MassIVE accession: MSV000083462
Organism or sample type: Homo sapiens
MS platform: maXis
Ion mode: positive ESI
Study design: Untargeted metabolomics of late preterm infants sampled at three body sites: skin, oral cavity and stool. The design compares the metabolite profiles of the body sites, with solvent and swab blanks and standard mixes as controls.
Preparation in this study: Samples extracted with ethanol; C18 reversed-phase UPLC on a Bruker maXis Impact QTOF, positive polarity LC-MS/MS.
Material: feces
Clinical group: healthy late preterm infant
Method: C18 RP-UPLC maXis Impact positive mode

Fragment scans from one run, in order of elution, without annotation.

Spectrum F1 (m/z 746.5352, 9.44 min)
m/z: 117.0924; Int: 999
m/z: 447.2952; Int: 856
m/z: 175.1354; Int: 805
m/z: 389.2524; Int: 707
m/z: 563.3807; Int: 662
m/z: 505.3371; Int: 617
m/z: 233.1767; Int: 507
m/z: 621.4246; Int: 427
m/z: 184.0746; Int: 368
m/z: 331.2140; Int: 334
m/z: 679.4658; Int: 333
m/z: 737.5082; Int: 322
m/z: 115.0773; Int: 316
m/z: 157.1231; Int: 290
m/z: 157.1056; Int: 271
m/z: 99.0828; Int: 248
m/z: 564.3834; Int: 246
m/z: 186.1272; Int: 203

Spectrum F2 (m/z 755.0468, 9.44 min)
m/z: 117.0926; Int: 999
m/z: 505.3399; Int: 904
m/z: 389.2524; Int: 811
m/z: 175.1338; Int: 750
m/z: 447.2945; Int: 713
m/z: 184.0755; Int: 696
m/z: 563.3791; Int: 617
m/z: 679.4651; Int: 566
m/z: 157.1049; Int: 555
m/z: 621.4224; Int: 548
m/z: 233.1767; Int: 536
m/z: 186.1258; Int: 511
m/z: 737.5106; Int: 508
m/z: 313.2012; Int: 409
m/z: 157.1228; Int: 310
m/z: 331.2141; Int: 293
m/z: 99.0828; Int: 273
m/z: 564.3825; Int: 265

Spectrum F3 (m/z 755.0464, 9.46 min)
m/z: 447.2955; Int: 999
m/z: 117.0925; Int: 903
m/z: 389.2527; Int: 829
m/z: 505.3381; Int: 765
m/z: 563.3807; Int: 732
m/z: 175.1348; Int: 674
m/z: 621.4244; Int: 665
m/z: 184.0752; Int: 642
m/z: 679.4699; Int: 554
m/z: 157.1054; Int: 475
m/z: 157.1234; Int: 462
m/z: 233.1750; Int: 446
m/z: 99.0817; Int: 384
m/z: 448.2968; Int: 376
m/z: 737.5059; Int: 369
m/z: 331.2126; Int: 367
m/z: 186.1261; Int: 304
m/z: 313.1986; Int: 288

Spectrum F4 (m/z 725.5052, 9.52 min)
m/z: 725.5043; Int: 999
m/z: 447.2951; Int: 95
m/z: 438.2950; Int: 85
m/z: 621.4240; Int: 83
m/z: 117.0925; Int: 80
m/z: 184.0742; Int: 80
m/z: 679.4614; Int: 79
m/z: 723.5018; Int: 77
m/z: 389.2528; Int: 60
m/z: 409.2689; Int: 59
m/z: 563.3810; Int: 57
m/z: 409.7725; Int: 54
m/z: 467.3083; Int: 54
m/z: 496.8382; Int: 53
m/z: 525.3557; Int: 47
m/z: 361.2758; Int: 46
m/z: 505.3372; Int: 45
m/z: 583.9055; Int: 43

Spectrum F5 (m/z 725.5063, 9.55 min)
m/z: 725.5045; Int: 999
m/z: 438.2905; Int: 92
m/z: 467.3156; Int: 89
m/z: 409.2655; Int: 78
m/z: 447.2927; Int: 73
m/z: 175.1344; Int: 72
m/z: 117.0939; Int: 69
m/z: 563.3738; Int: 67
m/z: 186.1279; Int: 64
m/z: 438.7962; Int: 64
m/z: 554.3789; Int: 63
m/z: 380.2483; Int: 61
m/z: 679.4633; Int: 60
m/z: 525.3586; Int: 59
m/z: 621.4231; Int: 54
m/z: 351.2267; Int: 53
m/z: 157.1253; Int: 52
m/z: 184.0741; Int: 49

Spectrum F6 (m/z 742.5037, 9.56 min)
m/z: 742.5010; Int: 999
m/z: 87.0441; Int: 41
m/z: 719.4996; Int: 37
m/z: 184.0739; Int: 35
m/z: 563.3844; Int: 33
m/z: 115.0763; Int: 31
m/z: 117.0941; Int: 28
m/z: 447.2907; Int: 26
m/z: 417.2460; Int: 24
m/z: 720.0074; Int: 23
m/z: 679.4595; Int: 21
m/z: 621.4223; Int: 20
m/z: 175.1330; Int: 20
m/z: 197.1138; Int: 19
m/z: 233.1766; Int: 19
m/z: 737.5031; Int: 18
m/z: 97.0653; Int: 17
m/z: 387.2372; Int: 17

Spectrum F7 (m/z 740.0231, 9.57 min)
m/z: 87.0461; Int: 999
m/z: 720.0016; Int: 855
m/z: 737.5103; Int: 826
m/z: 200.1206; Int: 728
m/z: 115.0770; Int: 699
m/z: 175.1354; Int: 663
m/z: 719.5009; Int: 613
m/z: 184.0747; Int: 574
m/z: 738.5156; Int: 559
m/z: 563.3756; Int: 548
m/z: 233.1770; Int: 544
m/z: 359.2082; Int: 544
m/z: 117.0908; Int: 494
m/z: 215.1472; Int: 476
m/z: 319.2102; Int: 436
m/z: 475.2909; Int: 426
m/z: 737.4672; Int: 422
m/z: 533.3288; Int: 382

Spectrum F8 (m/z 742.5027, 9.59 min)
m/z: 742.5013; Int: 999
m/z: 87.0455; Int: 41
m/z: 184.0737; Int: 30
m/z: 447.2996; Int: 28
m/z: 115.0776; Int: 25
m/z: 117.0923; Int: 25
m/z: 81.0332; Int: 25
m/z: 621.4195; Int: 24
m/z: 505.3389; Int: 24
m/z: 719.4989; Int: 23
m/z: 341.1951; Int: 20
m/z: 475.2877; Int: 20
m/z: 389.2537; Int: 19
m/z: 157.1224; Int: 19
m/z: 563.3748; Int: 17
m/z: 737.5118; Int: 17
m/z: 203.1303; Int: 17
m/z: 417.2529; Int: 16

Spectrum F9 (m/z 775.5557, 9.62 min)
m/z: 117.0921; Int: 999
m/z: 175.1340; Int: 713
m/z: 447.2966; Int: 705
m/z: 505.3375; Int: 587
m/z: 389.2543; Int: 579
m/z: 563.3807; Int: 547
m/z: 621.4241; Int: 523
m/z: 233.1755; Int: 363
m/z: 115.0754; Int: 358
m/z: 679.4670; Int: 312
m/z: 157.1222; Int: 300
m/z: 186.1249; Int: 297
m/z: 737.5033; Int: 281
m/z: 157.1077; Int: 279
m/z: 331.2139; Int: 246
m/z: 313.2004; Int: 218
m/z: 99.0811; Int: 185
m/z: 371.2454; Int: 183

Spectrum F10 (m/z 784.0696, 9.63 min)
m/z: 117.0921; Int: 999
m/z: 447.2972; Int: 975
m/z: 389.2546; Int: 886
m/z: 563.3779; Int: 833
m/z: 679.4664; Int: 782
m/z: 621.4210; Int: 760
m/z: 184.0756; Int: 740
m/z: 505.3373; Int: 679
m/z: 186.1264; Int: 657
m/z: 175.1346; Int: 646
m/z: 737.5038; Int: 575
m/z: 331.2161; Int: 459
m/z: 233.1765; Int: 435
m/z: 157.1040; Int: 382
m/z: 99.0822; Int: 325
m/z: 506.3404; Int: 282
m/z: 564.3850; Int: 280
m/z: 157.1233; Int: 250

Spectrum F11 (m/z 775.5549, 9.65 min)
m/z: 117.0926; Int: 999
m/z: 175.1347; Int: 753
m/z: 447.2966; Int: 741
m/z: 505.3373; Int: 695
m/z: 389.2528; Int: 615
m/z: 563.3796; Int: 579
m/z: 621.4217; Int: 481
m/z: 679.4663; Int: 460
m/z: 233.1752; Int: 428
m/z: 115.0766; Int: 394
m/z: 186.1263; Int: 317
m/z: 157.1233; Int: 287
m/z: 157.1046; Int: 281
m/z: 737.5104; Int: 258
m/z: 313.2008; Int: 241
m/z: 331.2130; Int: 225
m/z: 622.4246; Int: 214
m/z: 506.3389; Int: 185

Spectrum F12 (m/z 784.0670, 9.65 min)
m/z: 563.3818; Int: 999
m/z: 117.0917; Int: 943
m/z: 447.2954; Int: 933
m/z: 175.1342; Int: 851
m/z: 505.3371; Int: 797
m/z: 389.2547; Int: 735
m/z: 679.4631; Int: 666
m/z: 621.4240; Int: 653
m/z: 233.1782; Int: 569
m/z: 186.1256; Int: 552
m/z: 157.1056; Int: 482
m/z: 184.0737; Int: 354
m/z: 737.5079; Int: 325
m/z: 157.1218; Int: 316
m/z: 313.2008; Int: 314
m/z: 331.2140; Int: 298
m/z: 506.3432; Int: 280
m/z: 371.2438; Int: 278

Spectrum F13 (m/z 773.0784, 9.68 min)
m/z: 117.0924; Int: 999
m/z: 447.2941; Int: 850
m/z: 389.2537; Int: 791
m/z: 175.1341; Int: 624
m/z: 621.4228; Int: 582
m/z: 505.3387; Int: 564
m/z: 115.0762; Int: 529
m/z: 563.3810; Int: 520
m/z: 679.4630; Int: 516
m/z: 771.5203; Int: 456
m/z: 737.5051; Int: 407
m/z: 157.1234; Int: 398
m/z: 233.1771; Int: 350
m/z: 157.1045; Int: 289
m/z: 99.0818; Int: 251
m/z: 387.2365; Int: 243
m/z: 186.1251; Int: 236
m/z: 331.2121; Int: 223

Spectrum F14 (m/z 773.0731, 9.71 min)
m/z: 771.5209; Int: 999
m/z: 117.0923; Int: 424
m/z: 447.2951; Int: 410
m/z: 505.3381; Int: 324
m/z: 389.2544; Int: 310
m/z: 175.1342; Int: 302
m/z: 621.4243; Int: 296
m/z: 115.0761; Int: 269
m/z: 233.1756; Int: 248
m/z: 563.3774; Int: 220
m/z: 186.1262; Int: 202
m/z: 679.4661; Int: 176
m/z: 99.0819; Int: 172
m/z: 157.1232; Int: 166
m/z: 445.2794; Int: 157
m/z: 387.2378; Int: 150
m/z: 737.5042; Int: 145
m/z: 503.3207; Int: 135

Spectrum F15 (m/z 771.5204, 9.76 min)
m/z: 771.5236; Int: 999
m/z: 117.0925; Int: 47
m/z: 87.0459; Int: 47
m/z: 505.3331; Int: 43
m/z: 157.1232; Int: 40
m/z: 115.0764; Int: 38
m/z: 200.1224; Int: 38
m/z: 447.2937; Int: 36
m/z: 417.2504; Int: 34
m/z: 563.3831; Int: 33
m/z: 737.5068; Int: 31
m/z: 175.1341; Int: 31
m/z: 229.1443; Int: 26
m/z: 621.4113; Int: 25
m/z: 475.2894; Int: 25
m/z: 99.0820; Int: 24
m/z: 749.0129; Int: 23
m/z: 748.5160; Int: 23

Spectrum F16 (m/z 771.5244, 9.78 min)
m/z: 771.5234; Int: 999
m/z: 175.1333; Int: 33
m/z: 184.0752; Int: 33
m/z: 87.0456; Int: 31
m/z: 737.5226; Int: 28
m/z: 679.4631; Int: 28
m/z: 505.3327; Int: 27
m/z: 203.1309; Int: 27
m/z: 99.0811; Int: 24
m/z: 447.2990; Int: 23
m/z: 233.1782; Int: 23
m/z: 417.2475; Int: 23
m/z: 591.3687; Int: 23
m/z: 533.3401; Int: 22
m/z: 621.4269; Int: 21
m/z: 389.2551; Int: 21
m/z: 186.1238; Int: 20
m/z: 769.4895; Int: 20

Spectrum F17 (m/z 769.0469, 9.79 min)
m/z: 87.0435; Int: 999
m/z: 475.2943; Int: 882
m/z: 337.1082; Int: 639
m/z: 99.0798; Int: 576
m/z: 175.1322; Int: 549
m/z: 748.5203; Int: 508
m/z: 203.1295; Int: 504
m/z: 591.3836; Int: 500
m/z: 621.4279; Int: 500
m/z: 749.0206; Int: 472
m/z: 200.1258; Int: 459
m/z: 157.1276; Int: 391
m/z: 233.1765; Int: 382
m/z: 117.0911; Int: 378
m/z: 679.4615; Int: 373
m/z: 359.2029; Int: 360

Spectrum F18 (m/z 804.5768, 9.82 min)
m/z: 117.0921; Int: 999
m/z: 175.1354; Int: 690
m/z: 447.2969; Int: 611
m/z: 389.2545; Int: 497
m/z: 563.3815; Int: 487
m/z: 505.3378; Int: 473
m/z: 621.4268; Int: 441
m/z: 233.1758; Int: 439
m/z: 679.4613; Int: 416
m/z: 157.1212; Int: 415
m/z: 186.1242; Int: 352
m/z: 737.5150; Int: 330
m/z: 115.0763; Int: 273
m/z: 795.5518; Int: 239
m/z: 448.2993; Int: 180
m/z: 99.0813; Int: 170
m/z: 371.2459; Int: 170
m/z: 622.4216; Int: 165

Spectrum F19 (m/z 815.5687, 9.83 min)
m/z: 815.5673; Int: 999
m/z: 389.2529; Int: 63
m/z: 447.2938; Int: 53
m/z: 505.3380; Int: 51
m/z: 563.3779; Int: 50
m/z: 621.4215; Int: 50
m/z: 117.0923; Int: 49
m/z: 679.4666; Int: 43
m/z: 175.1344; Int: 37
m/z: 737.5087; Int: 31
m/z: 186.1239; Int: 29
m/z: 157.1053; Int: 26
m/z: 795.5532; Int: 22
m/z: 313.2026; Int: 20
m/z: 233.1775; Int: 18
m/z: 564.3824; Int: 17
m/z: 331.2129; Int: 17
m/z: 680.4709; Int: 16

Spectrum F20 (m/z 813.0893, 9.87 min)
m/z: 447.2951; Int: 999
m/z: 563.3784; Int: 963
m/z: 117.0926; Int: 924
m/z: 175.1344; Int: 856
m/z: 505.3390; Int: 798
m/z: 621.4219; Int: 769
m/z: 679.4651; Int: 750
m/z: 389.2541; Int: 709
m/z: 186.1244; Int: 695
m/z: 737.5049; Int: 623
m/z: 157.1052; Int: 576
m/z: 233.1765; Int: 515
m/z: 157.1229; Int: 496
m/z: 795.5540; Int: 440
m/z: 115.0773; Int: 371
m/z: 99.0811; Int: 345
m/z: 215.1464; Int: 336
m/z: 331.2111; Int: 299

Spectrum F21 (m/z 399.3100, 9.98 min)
m/z: 399.3117; Int: 999
m/z: 115.9660; Int: 104
m/z: 264.2674; Int: 71
m/z: 116.9740; Int: 67
m/z: 117.9599; Int: 65
m/z: 379.3116; Int: 63
m/z: 397.4547; Int: 57
m/z: 133.9740; Int: 49

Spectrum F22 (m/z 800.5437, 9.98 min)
m/z: 800.5441; Int: 999
m/z: 87.0458; Int: 62
m/z: 505.3354; Int: 52
m/z: 157.1241; Int: 45
m/z: 389.2483; Int: 41
m/z: 117.0922; Int: 32
m/z: 203.1273; Int: 31
m/z: 447.2921; Int: 31
m/z: 621.4263; Int: 30
m/z: 200.1214; Int: 29
m/z: 175.1310; Int: 27
m/z: 563.3859; Int: 27
m/z: 591.3636; Int: 27
m/z: 680.4769; Int: 27
m/z: 99.0820; Int: 26
m/z: 475.2892; Int: 26
m/z: 737.5090; Int: 26
m/z: 745.1760; Int: 26

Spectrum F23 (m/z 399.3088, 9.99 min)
m/z: 399.3101; Int: 999
m/z: 115.9652; Int: 133
m/z: 373.9673; Int: 66
m/z: 396.4561; Int: 66
m/z: 97.0302; Int: 63
m/z: 397.3106; Int: 55
m/z: 131.0842; Int: 54

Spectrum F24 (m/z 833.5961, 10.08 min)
m/z: 117.0914; Int: 999
m/z: 175.1336; Int: 947
m/z: 389.2513; Int: 738
m/z: 447.2943; Int: 653
m/z: 830.0630; Int: 626
m/z: 679.4644; Int: 579
m/z: 505.3373; Int: 532
m/z: 563.3784; Int: 532
m/z: 233.1740; Int: 519
m/z: 737.5028; Int: 519
m/z: 621.4141; Int: 501
m/z: 115.0775; Int: 493
m/z: 186.1251; Int: 393
m/z: 157.1220; Int: 358
m/z: 795.5449; Int: 305
m/z: 99.0809; Int: 304
m/z: 157.1059; Int: 281
m/z: 830.5659; Int: 272

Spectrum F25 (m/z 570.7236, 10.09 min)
m/z: 570.7230; Int: 999
m/z: 174.0735; Int: 94
m/z: 249.0690; Int: 55
m/z: 203.0930; Int: 47
m/z: 365.1490; Int: 43
m/z: 209.0317; Int: 41
m/z: 505.3307; Int: 37
m/z: 563.3804; Int: 36
m/z: 309.1081; Int: 34
m/z: 337.1036; Int: 33
m/z: 447.2964; Int: 31
m/z: 207.0177; Int: 30
m/z: 189.0072; Int: 30
m/z: 307.1016; Int: 29
m/z: 232.1171; Int: 29
m/z: 183.0782; Int: 28
m/z: 233.1117; Int: 28
m/z: 204.0921; Int: 27

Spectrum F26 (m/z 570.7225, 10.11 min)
m/z: 570.7229; Int: 999
m/z: 203.0941; Int: 91
m/z: 174.0714; Int: 81
m/z: 249.0631; Int: 64
m/z: 389.2501; Int: 64
m/z: 563.3767; Int: 43
m/z: 447.2831; Int: 39
m/z: 117.9590; Int: 35
m/z: 380.2554; Int: 34
m/z: 539.2724; Int: 33
m/z: 365.1469; Int: 33
m/z: 409.2693; Int: 31
m/z: 505.3362; Int: 30
m/z: 481.2250; Int: 28
m/z: 307.1065; Int: 27
m/z: 209.0323; Int: 24
m/z: 261.1397; Int: 23
m/z: 251.0570; Int: 23

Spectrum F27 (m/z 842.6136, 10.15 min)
m/z: 447.2957; Int: 999
m/z: 117.0921; Int: 962
m/z: 175.1345; Int: 900
m/z: 505.3373; Int: 883
m/z: 563.3800; Int: 854
m/z: 621.4214; Int: 829
m/z: 737.5038; Int: 751
m/z: 186.1239; Int: 721
m/z: 679.4636; Int: 669
m/z: 795.5452; Int: 667
m/z: 99.0809; Int: 645
m/z: 157.1034; Int: 554
m/z: 233.1773; Int: 539
m/z: 389.2552; Int: 514
m/z: 371.2439; Int: 350
m/z: 796.5635; Int: 322
m/z: 331.2083; Int: 312
m/z: 244.1736; Int: 288

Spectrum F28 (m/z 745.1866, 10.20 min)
m/z: 745.1840; Int: 999
m/z: 117.0925; Int: 86
m/z: 380.2469; Int: 83
m/z: 409.7701; Int: 83
m/z: 496.3389; Int: 80
m/z: 447.2946; Int: 71
m/z: 621.4186; Int: 70
m/z: 467.3140; Int: 67
m/z: 438.2980; Int: 66
m/z: 505.3408; Int: 65
m/z: 389.2523; Int: 62
m/z: 99.0818; Int: 56
m/z: 563.3746; Int: 56
m/z: 737.5024; Int: 54
m/z: 525.3556; Int: 48
m/z: 157.1247; Int: 44
m/z: 409.2699; Int: 44
m/z: 438.7903; Int: 44

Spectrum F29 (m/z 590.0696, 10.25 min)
m/z: 590.0692; Int: 999
m/z: 505.3372; Int: 56
m/z: 389.2536; Int: 51
m/z: 203.0945; Int: 47
m/z: 174.0731; Int: 47
m/z: 447.2951; Int: 45
m/z: 264.2696; Int: 43
m/z: 563.3795; Int: 39
m/z: 249.0619; Int: 36
m/z: 232.1152; Int: 35
m/z: 155.0800; Int: 33
m/z: 247.0495; Int: 31
m/z: 117.0926; Int: 29
m/z: 365.1451; Int: 25
m/z: 262.1361; Int: 24
m/z: 204.0954; Int: 22
m/z: 99.0813; Int: 22
m/z: 409.2737; Int: 22

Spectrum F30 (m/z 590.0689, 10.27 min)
m/z: 590.0704; Int: 999
m/z: 563.3814; Int: 53
m/z: 174.0746; Int: 51
m/z: 447.2939; Int: 50
m/z: 505.3403; Int: 42
m/z: 389.2510; Int: 37
m/z: 203.0948; Int: 35
m/z: 249.0635; Int: 33
m/z: 539.2745; Int: 29
m/z: 365.1473; Int: 27
m/z: 261.1344; Int: 27
m/z: 175.1334; Int: 26
m/z: 247.0496; Int: 26
m/z: 232.1149; Int: 25
m/z: 175.0727; Int: 24
m/z: 204.0924; Int: 24
m/z: 117.0910; Int: 23
m/z: 307.1089; Int: 23
